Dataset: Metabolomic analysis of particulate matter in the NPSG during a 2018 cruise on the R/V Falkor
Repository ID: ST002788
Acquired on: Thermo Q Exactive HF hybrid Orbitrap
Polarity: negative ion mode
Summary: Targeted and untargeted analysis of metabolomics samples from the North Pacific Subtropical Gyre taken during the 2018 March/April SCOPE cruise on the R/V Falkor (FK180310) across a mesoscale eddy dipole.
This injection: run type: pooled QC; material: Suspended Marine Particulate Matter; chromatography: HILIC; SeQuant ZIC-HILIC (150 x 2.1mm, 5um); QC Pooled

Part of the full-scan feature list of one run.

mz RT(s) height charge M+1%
61.987 5 1.7e7 - -
83.024 5 4.7e6 - -
107.035 5 3.0e6 - -
85.998 5 2.3e6 - -
255.233 5 1.3e6 - -
60.983 5 6.8e5 - -
96.959 5 6.1e5 - -
73.016 7 5.1e6 - -
65.013 7 7.4e5 - -
116.927 8 1.3e7 - -
194.905 9 1.5e6 - -
60.983 10 1.1e6 - -
60.869 10 6.0e5 - -
60.870 13 6.7e5 - -
106.040 18 1.2e7 - -
132.056 18 2.2e6 - -
109.040 18 2.2e6 - -
91.029 18 1.7e6 - -
145.051 18 1.3e6 - -
65.013 18 8.9e5 - -
105.045 18 8.0e5 - -
130.040 18 7.6e5 - -
171.067 18 7.4e5 - -
61.115 18 7.3e5 - -
60.870 18 6.7e5 - -
123.055 18 6.7e5 - -
136.051 18 6.6e5 - -
86.024 18 6.4e5 - -
82.029 18 6.1e5 - -
133.051 18 5.8e5 - -
107.035 20 3.3e6 - -
82.040 20 2.7e6 - -
60.992 22 6.1e8 1 2
116.927 22 2.1e6 - -
61.001 23 1.1e6 - -
65.013 26 8.4e5 - -
107.035 27 2.1e7 - -
82.040 27 1.7e7 - -
83.024 27 1.7e7 1 3
61.987 27 1.5e7 - -
106.040 27 9.2e6 1 5
66.009 27 6.0e6 - -
108.056 27 5.8e6 - -
131.035 27 4.7e6 - -
90.009 27 4.3e6 - -
94.003 27 4.2e6 - -
149.082 27 3.6e6 - -
122.035 27 3.4e6 - -
124.051 27 3.3e6 - -
85.998 27 3.2e6 - -
121.051 27 3.1e6 - -
120.056 27 2.8e6 - -
109.040 27 2.6e6 - -
134.035 27 2.5e6 - -
91.029 27 2.4e6 - -
110.071 27 2.3e6 - -
132.056 27 2.1e6 - -
147.067 27 1.9e6 - -
137.082 27 1.9e6 - -
164.093 27 1.8e6 - -
136.051 27 1.6e6 - -
148.051 27 1.5e6 - -
133.051 27 1.5e6 - -
153.077 27 1.5e6 - -
145.051 27 1.4e6 - -
110.035 27 1.3e6 - -
163.062 27 1.2e6 - -
152.082 27 1.1e6 - -
151.025 27 1.1e6 - -
69.008 27 1.1e6 - -
93.008 27 1.1e6 - -
111.019 27 1.1e6 - -
68.013 27 1.1e6 - -
99.019 27 1.0e6 - -
126.030 27 1.0e6 - -
135.067 27 9.9e5 - -
159.067 27 9.4e5 - -
138.066 27 9.3e5 - -
175.062 27 9.1e5 - -
81.045 27 8.8e5 - -
150.066 27 8.2e5 - -
171.067 27 8.0e5 - -
67.029 27 8.0e5 - -
95.024 27 8.0e5 - -
118.040 27 7.8e5 - -
177.077 27 7.6e5 - -
138.030 27 7.6e5 - -
92.024 27 7.4e5 - -
161.046 27 7.3e5 - -
96.056 27 7.2e5 - -
152.046 27 7.1e5 - -
123.055 27 7.1e5 - -
97.040 27 6.9e5 - -
105.045 27 6.9e5 - -
130.040 27 6.8e5 - -
157.051 27 6.6e5 - -
165.077 27 6.4e5 - -
125.035 27 6.3e5 - -
173.082 27 6.3e5 - -
98.024 27 6.2e5 - -
162.066 27 6.0e5 - -
144.056 27 6.0e5 - -
149.046 27 5.9e5 - -
186.078 27 5.8e5 - -
60.983 31 1.2e6 - -
82.040 38 2.5e6 - -
114.935 38 9.2e5 - -
108.056 38 9.0e5 - -
121.051 38 7.9e5 - -
131.035 38 6.0e5 - -
156.012 42 1.9e6 - -
61.001 42 1.3e6 - -
166.054 43 8.6e5 - -
60.870 44 6.6e5 - -
60.967 45 8.6e5 - -
61.017 45 6.8e5 - -
60.983 49 9.8e5 - -
61.001 51 6.9e5 - -
121.051 53 6.9e5 - -
131.035 53 6.4e5 - -
114.935 54 8.1e5 - -
107.035 55 3.3e6 - -
82.040 55 2.1e6 - -
108.056 55 8.5e5 - -
122.035 55 6.1e5 - -
132.056 59 9.3e5 - -
106.040 60 7.6e6 - -
120.056 60 6.5e5 - -
65.013 61 6.3e5 - -
60.983 67 1.2e6 - -
61.987 72 2.4e6 - -
61.001 77 1.2e6 - -
60.870 82 6.7e5 - -
114.935 84 9.6e5 - -
61.017 89 7.1e5 - -
60.967 90 9.4e5 - -
106.040 94 8.3e6 - -
91.029 94 1.5e6 - -
145.051 94 9.1e5 - -
65.013 94 7.6e5 - -
105.045 94 5.8e5 - -
83.024 95 3.0e6 - -
107.035 95 2.2e6 - -
109.040 95 1.7e6 - -
82.040 95 1.5e6 - -
82.029 95 7.3e5 - -
92.024 95 6.3e5 - -
60.983 97 1.1e6 - -
60.870 99 6.2e5 - -
157.123 104 9.5e5 - -
255.233 105 1.1e6 - -
114.935 105 9.0e5 - -
61.987 112 3.3e6 - -
82.040 112 1.9e6 - -
108.056 112 5.8e5 - -
60.967 115 8.2e5 - -
60.870 116 6.7e5 - -
83.024 119 2.9e6 - -
107.035 119 1.9e6 - -
109.040 119 1.5e6 - -
132.056 119 1.2e6 - -
145.051 119 8.0e5 - -
65.013 119 6.6e5 - -
68.013 119 6.1e5 - -
92.024 119 5.9e5 - -
82.029 119 5.8e5 - -
106.040 120 7.7e6 1 6
91.029 120 1.0e6 - -
60.982 122 7.1e5 - -
114.935 126 8.6e5 - -
115.075 130 9.3e5 - -
277.129 130 8.9e5 1 18
91.021 131 1.4e6 - -
289.129 131 6.8e5 1 14
61.001 133 1.1e6 - -
60.983 133 8.9e5 - -
83.024 136 2.1e6 - -
61.987 137 3.0e6 - -
107.035 137 1.3e6 - -
82.040 137 1.1e6 - -
60.967 139 8.7e5 - -
61.017 139 7.3e5 - -
114.935 139 6.7e5 - -
74.993 142 1.4e6 - -
60.869 143 6.8e5 - -
106.040 144 3.6e6 - -
60.983 147 1.1e6 - -
60.967 147 8.2e5 - -
61.002 148 6.6e5 - -
82.040 150 2.0e6 - -
108.056 150 1.1e6 - -
122.035 150 6.8e5 - -
131.035 150 5.7e5 - -
60.008 152 1.9e6 - -
65.013 157 6.2e5 - -
92.024 157 5.8e5 - -
106.040 158 7.9e6 1 7
82.040 158 1.1e6 - -
145.051 158 8.5e5 - -
120.056 158 6.1e5 - -
83.024 162 3.5e6 - -
109.040 162 1.9e6 - -
65.013 162 8.9e5 - -
92.024 162 8.1e5 - -
114.935 162 7.9e5 - -
68.013 162 7.8e5 - -
82.029 162 6.1e5 - -
61.001 163 1.1e6 - -
60.870 165 6.4e5 - -
129.060 168 1.3e6 - -
60.967 169 8.7e5 - -
60.983 175 1.0e6 - -
107.035 176 2.4e6 - -
109.040 176 1.5e6 1 8
91.029 176 1.2e6 - -
145.051 176 9.2e5 - -
120.056 176 8.8e5 - -
131.035 176 8.4e5 - -
106.040 176 7.1e6 1 5
132.056 176 1.4e6 - -
105.045 176 6.3e5 - -
121.051 176 6.3e5 - -
65.013 178 6.6e5 - -
337.906 180 2.2e6 - -
61.001 180 1.2e6 - -
339.904 180 9.3e5 - -
114.935 181 1.5e6 - -
116.933 181 7.2e5 - -
60.983 183 1.0e6 - -
120.056 186 8.7e5 - -
118.040 186 8.7e5 - -
131.035 186 8.0e5 - -
130.040 186 6.4e5 - -
134.035 186 6.3e5 - -
105.045 192 6.1e5 - -
60.983 196 1.0e6 - -
106.040 199 6.1e6 - -
83.024 199 2.1e6 - -
107.035 199 1.7e6 - -
109.040 199 1.5e6 - -
91.029 199 1.1e6 - -
132.056 199 1.1e6 - -
145.051 199 8.0e5 - -
92.024 199 6.4e5 - -
60.967 203 8.1e5 - -
61.017 203 7.0e5 - -
60.983 205 1.1e6 - -
82.040 208 1.3e6 - -
114.019 212 8.3e5 - -
106.040 213 8.1e6 1 7
109.040 213 1.8e6 - -
107.035 213 1.7e6 - -
115.025 213 1.2e6 - -
132.056 213 1.0e6 - -
60.983 213 1.0e6 - -
145.051 213 8.6e5 - -
120.056 213 5.8e5 - -
91.029 214 1.4e6 - -
92.024 214 7.0e5 - -
68.013 214 6.5e5 - -
82.029 214 6.3e5 - -
132.056 220 9.2e5 - -
76.969 221 1.3e6 - -
60.983 221 9.7e5 - -
106.040 224 3.0e6 - -
172.957 227 9.6e5 - -
60.983 229 1.1e6 - -
60.967 230 8.2e5 - -
248.973 234 4.0e7 - -
107.035 234 2.6e6 - -
82.040 234 1.6e6 - -
108.056 234 8.2e5 - -
106.040 235 6.4e6 - -
132.056 235 1.1e6 - -
145.051 235 6.1e5 - -
120.056 235 6.1e5 - -
60.983 246 1.2e6 - -
106.040 252 4.9e6 - -
109.040 252 1.2e6 - -
91.029 252 8.0e5 - -
82.040 252 6.6e5 - -
60.983 253 9.3e5 - -
136.040 254 1.8e6 1 7
107.035 263 1.8e6 - -
249.977 263 7.4e5 - -
60.869 266 5.9e5 - -
60.983 268 1.0e6 - -
60.967 269 7.6e5 - -
61.017 269 7.2e5 - -
61.001 271 1.0e6 - -
114.935 272 8.2e5 - -
109.040 273 1.2e6 - -
60.983 278 1.1e6 - -
60.870 278 6.6e5 - -
109.040 281 9.5e5 - -
91.029 281 7.4e5 - -
83.024 282 1.8e6 - -
114.935 284 7.4e5 - -
107.035 288 1.4e6 - -
132.056 288 8.3e5 - -
120.056 288 5.7e5 - -
60.870 290 5.9e5 - -
83.024 291 2.1e6 - -
61.001 291 7.3e5 - -
179.087 292 6.8e5 - -
60.983 295 1.1e6 - -
106.040 297 3.9e6 - -
61.987 301 9.0e6 - -
126.904 302 1.2e6 - -
60.983 305 1.1e6 - -
61.001 307 9.4e5 - -
61.017 307 6.4e5 - -
60.967 308 7.6e5 - -
106.040 312 4.8e6 - -
114.935 317 8.1e5 - -
106.040 318 4.7e6 - -
107.035 318 1.1e6 - -
132.056 318 7.8e5 - -
60.983 324 1.1e6 - -
109.040 329 1.1e6 - -
61.987 330 3.1e6 - -
60.983 343 1.2e6 - -
109.040 344 9.0e5 - -
106.040 345 4.8e6 - -
107.035 346 1.2e6 - -
132.056 346 7.9e5 - -
60.967 346 6.6e5 - -
61.017 346 5.8e5 - -
94.979 347 9.0e6 - -
89.023 348 9.3e5 - -
114.935 352 8.4e5 - -
277.129 354 7.8e5 1 14
60.870 356 5.7e5 - -
61.987 357 3.3e6 - -
60.983 363 1.0e6 - -
61.001 365 9.8e5 - -
106.040 369 6.5e6 1 5
83.024 369 2.3e6 - -
107.035 369 1.6e6 - -
109.040 369 1.2e6 - -
91.029 369 9.5e5 - -
132.056 369 9.4e5 - -
145.051 369 7.1e5 - -
82.040 369 6.0e5 - -
60.983 378 9.8e5 - -
60.983 381 9.6e5 - -
61.001 381 7.6e5 - -
60.983 385 1.1e6 - -
60.967 388 5.9e5 - -
145.051 389 6.0e5 - -
114.935 395 7.2e5 - -
60.983 395 1.1e6 - -
61.001 400 6.7e5 - -
60.983 402 9.1e5 - -
60.983 408 1.1e6 - -
60.967 409 5.7e5 - -
128.034 416 7.0e5 - -
60.869 417 6.1e5 - -
60.983 418 1.1e6 - -
124.990 419 1.3e6 - -
92.024 419 6.3e5 - -
120.056 422 6.0e5 - -
106.040 423 7.1e6 - -
107.035 423 2.2e6 - -
83.024 423 2.1e6 - -
109.040 423 1.6e6 - -
132.056 423 1.3e6 - -
91.029 423 1.2e6 - -
145.051 423 1.0e6 - -
65.013 423 7.5e5 - -
92.024 423 6.4e5 - -
61.001 425 8.4e5 - -
60.983 432 1.0e6 - -
60.870 432 6.5e5 - -
61.001 433 6.9e5 - -
60.983 438 8.2e5 - -
65.013 438 6.9e5 - -
92.024 438 5.9e5 - -
60.967 439 5.9e5 - -
60.008 441 2.3e6 - -
106.040 448 7.0e6 - -
107.035 448 3.6e6 - -
61.987 448 2.5e6 - -
132.056 448 1.5e6 - -
131.035 448 1.2e6 - -
91.029 448 1.0e6 - -
82.040 448 9.3e5 - -
120.056 448 9.2e5 - -
145.051 448 9.0e5 - -
121.051 448 7.1e5 - -
136.051 448 6.7e5 - -
134.035 448 6.6e5 - -
122.035 448 6.3e5 - -
148.051 448 6.3e5 - -
130.040 448 5.8e5 - -
171.067 448 5.8e5 - -
150.041 450 1.3e6 1 9
107.035 460 2.2e6 - -
145.051 460 1.0e6 - -
82.040 460 8.6e5 - -
